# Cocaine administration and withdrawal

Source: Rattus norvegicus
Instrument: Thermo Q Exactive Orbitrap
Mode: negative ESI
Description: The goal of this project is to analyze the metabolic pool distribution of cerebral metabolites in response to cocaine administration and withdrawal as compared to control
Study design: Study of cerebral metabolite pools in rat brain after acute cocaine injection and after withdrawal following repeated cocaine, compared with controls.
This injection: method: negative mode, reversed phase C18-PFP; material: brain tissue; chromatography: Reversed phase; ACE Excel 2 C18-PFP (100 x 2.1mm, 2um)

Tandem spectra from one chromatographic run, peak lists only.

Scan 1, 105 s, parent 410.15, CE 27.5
290.08/100 | 393.14/82 | 392.14/20 | 273.07/10 | 349.24/6 | 229.16/5 | 375.14/4

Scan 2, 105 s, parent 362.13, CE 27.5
234.01/100 | 190.10/14 | 179.97/14 | 235.15/13 | 344.20/9 | 238.06/7 | 318.12/5 | 256.14/5

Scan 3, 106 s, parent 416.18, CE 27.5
124.91/100 | 373.14/35 | 230.01/32 | 374.16/29 | 290.00/26 | 175.98/14 | 399.18/10 | 223.01/7 | 273.12/6 | 126.00/4 | 218.05/4 | 375.20/4

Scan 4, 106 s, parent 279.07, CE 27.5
159.91/100 | 261.11/8 | 235.10/6 | 143.96/5

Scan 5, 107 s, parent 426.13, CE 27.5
135.04/100 | 290.07/46 | 230.00/20 | 157.96/15 | 384.11/13 | 217.95/8 | 175.87/7 | 291.11/7 | 135.91/5

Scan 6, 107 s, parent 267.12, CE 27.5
249.99/100 | 205.94/65 | 222.98/16 | 250.97/13 | 207.05/8 | 193.99/6 | 222.01/6

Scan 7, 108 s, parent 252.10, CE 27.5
208.05/100 | 146.01/17 | 88.06/16 | 118.96/15 | 180.00/15 | 209.03/13 | 163.02/10

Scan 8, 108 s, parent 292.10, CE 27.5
201.98/100 | 244.03/40 | 129.97/13 | 232.02/9 | 160.98/6 | 274.15/6 | 172.04/5 | 101.03/5

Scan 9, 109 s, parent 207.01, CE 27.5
190.05/100

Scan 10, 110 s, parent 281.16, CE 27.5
134.98/100 | 249.01/7 | 191.09/7 | 135.99/6 | 262.95/6

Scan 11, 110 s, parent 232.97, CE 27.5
153.16/100

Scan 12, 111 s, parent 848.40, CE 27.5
604.27/100 | 831.36/96 | 826.34/89 | 758.29/81 | 494.93/75 | 668.58/70 | 626.33/65 | 673.06/48 | 805.09/46 | 788.35/44 | 804.19/44 | 581.26/42 | 443.95/39 | 830.72/37 | 422.96/31 | 550.42/28 | 829.36/27 | 699.30/27

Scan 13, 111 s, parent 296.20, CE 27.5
149.99/100 | 205.96/12 | 132.96/9 | 264.10/7 | 150.93/6

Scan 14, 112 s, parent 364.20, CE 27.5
277.11/100 | 278.17/11

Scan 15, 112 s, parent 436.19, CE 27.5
346.17/100 | 274.23/16 | 347.19/13 | 418.23/12 | 376.18/12 | 400.29/5 | 316.14/4

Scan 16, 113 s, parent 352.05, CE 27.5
308.09/100 | 334.03/5

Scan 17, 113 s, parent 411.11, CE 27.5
127.92/100 | 134.04/76 | 281.97/25

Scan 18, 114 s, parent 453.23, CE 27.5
231.00/100 | 435.16/10 | 221.09/10 | 337.13/8 | 232.10/6 | 433.90/5 | 343.23/4

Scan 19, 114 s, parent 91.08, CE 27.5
90.93/100 | 70.98/8 | 59.02/8 | 89.01/5

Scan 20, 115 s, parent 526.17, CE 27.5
439.18/100 | 440.24/19 | 308.22/9 | 379.30/8

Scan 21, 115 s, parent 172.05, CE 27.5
154.02/100 | 172.02/13

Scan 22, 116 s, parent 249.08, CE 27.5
134.95/100

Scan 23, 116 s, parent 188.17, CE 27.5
144.06/100 | 115.99/28 | 188.00/10 | 99.95/9 | 143.20/8 | 126.05/5

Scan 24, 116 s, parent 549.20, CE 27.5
387.06/100 | 358.08/71 | 352.09/59 | 354.09/51 | 190.02/32 | 196.12/24 | 310.22/22 | 192.06/12 | 343.09/11 | 353.16/10 | 388.15/7 | 238.13/6 | 309.38/6 | 490.18/5

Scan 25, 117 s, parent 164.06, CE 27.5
147.10/100 | 164.01/40

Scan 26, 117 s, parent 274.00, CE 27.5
194.04/100 | 192.06/6 | 195.04/4

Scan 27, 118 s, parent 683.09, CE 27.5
518.04/100 | 353.14/20

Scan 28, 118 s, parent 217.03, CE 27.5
137.04/100 | 80.88/17 | 216.95/10 | 138.03/9 | 79.92/7

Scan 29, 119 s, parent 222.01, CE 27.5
178.03/100

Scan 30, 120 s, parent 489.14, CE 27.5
221.99/100 | 178.06/51

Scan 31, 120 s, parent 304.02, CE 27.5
224.04/100 | 222.05/20 | 225.02/14

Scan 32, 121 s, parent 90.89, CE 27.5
90.93/100 | 70.89/10 | 59.02/6 | 88.94/4

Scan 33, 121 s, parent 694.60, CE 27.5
685.42/100 | 583.13/71 | 663.37/23 | 676.33/19 | 677.11/18 | 664.03/17 | 561.07/15 | 670.69/11 | 584.08/5 | 573.97/5

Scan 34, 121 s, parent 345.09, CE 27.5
265.08/100 | 263.05/20 | 266.05/14

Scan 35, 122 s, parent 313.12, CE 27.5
233.03/100 | 234.03/15 | 268.08/8 | 296.11/4

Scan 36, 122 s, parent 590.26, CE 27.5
572.21/100 | 331.12/9 | 258.23/5

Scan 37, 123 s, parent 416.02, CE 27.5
292.08/100 | 336.13/56 | 399.07/41 | 398.04/18 | 223.10/16 | 354.04/10 | 372.11/10 | 381.11/8 | 206.05/6 | 355.20/6

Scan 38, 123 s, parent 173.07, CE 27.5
172.99/100 | 145.91/69 | 154.00/19 | 147.00/6 | 130.99/5 | 154.96/5 | 92.92/5

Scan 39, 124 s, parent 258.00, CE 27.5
177.97/100 | 179.07/10 | 80.99/7

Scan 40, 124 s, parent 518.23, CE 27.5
194.04/100

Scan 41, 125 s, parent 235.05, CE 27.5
159.98/100 | 191.04/52 | 73.94/8 | 160.87/6

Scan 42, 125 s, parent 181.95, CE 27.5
137.98/100

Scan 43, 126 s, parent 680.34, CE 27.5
485.19/100 | 407.24/48 | 221.12/15 | 383.13/14 | 194.07/14 | 486.24/13 | 338.04/11 | 408.06/8 | 409.15/7 | 661.41/6 | 339.00/4 | 280.72/4

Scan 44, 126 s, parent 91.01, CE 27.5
90.99/100 | 70.85/9 | 58.97/7 | 88.95/6

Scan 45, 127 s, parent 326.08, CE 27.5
235.95/100 | 278.04/47 | 163.99/16 | 266.15/6 | 307.98/4

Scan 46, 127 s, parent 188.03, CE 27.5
143.97/100

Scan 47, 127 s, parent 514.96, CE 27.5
188.01/100 | 326.08/71 | 236.12/12 | 164.06/7 | 277.98/4

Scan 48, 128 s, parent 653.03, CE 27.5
326.06/100 | 236.10/21 | 278.00/9

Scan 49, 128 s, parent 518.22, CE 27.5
194.03/100 | 323.04/28

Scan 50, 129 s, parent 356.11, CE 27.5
194.09/100

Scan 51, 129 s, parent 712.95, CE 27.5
356.10/100

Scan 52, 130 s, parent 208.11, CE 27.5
164.04/100 | 120.08/16 | 121.11/8 | 189.99/7 | 146.13/6 | 118.97/4 | 145.06/4

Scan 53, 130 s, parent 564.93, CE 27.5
356.08/100 | 194.06/7 | 354.97/5

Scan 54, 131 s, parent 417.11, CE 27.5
208.12/100

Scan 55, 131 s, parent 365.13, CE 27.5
275.03/100 | 317.10/28 | 203.13/20 | 305.06/8 | 347.14/5

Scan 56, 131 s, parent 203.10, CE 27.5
158.97/100 | 115.93/33 | 185.96/31 | 158.06/18 | 142.08/13 | 160.10/5

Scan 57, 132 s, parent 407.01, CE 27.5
203.21/100

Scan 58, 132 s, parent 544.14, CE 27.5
203.00/100

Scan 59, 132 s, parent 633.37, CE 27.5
429.15/100 | 430.20/21

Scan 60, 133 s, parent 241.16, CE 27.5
197.13/100 | 198.11/8
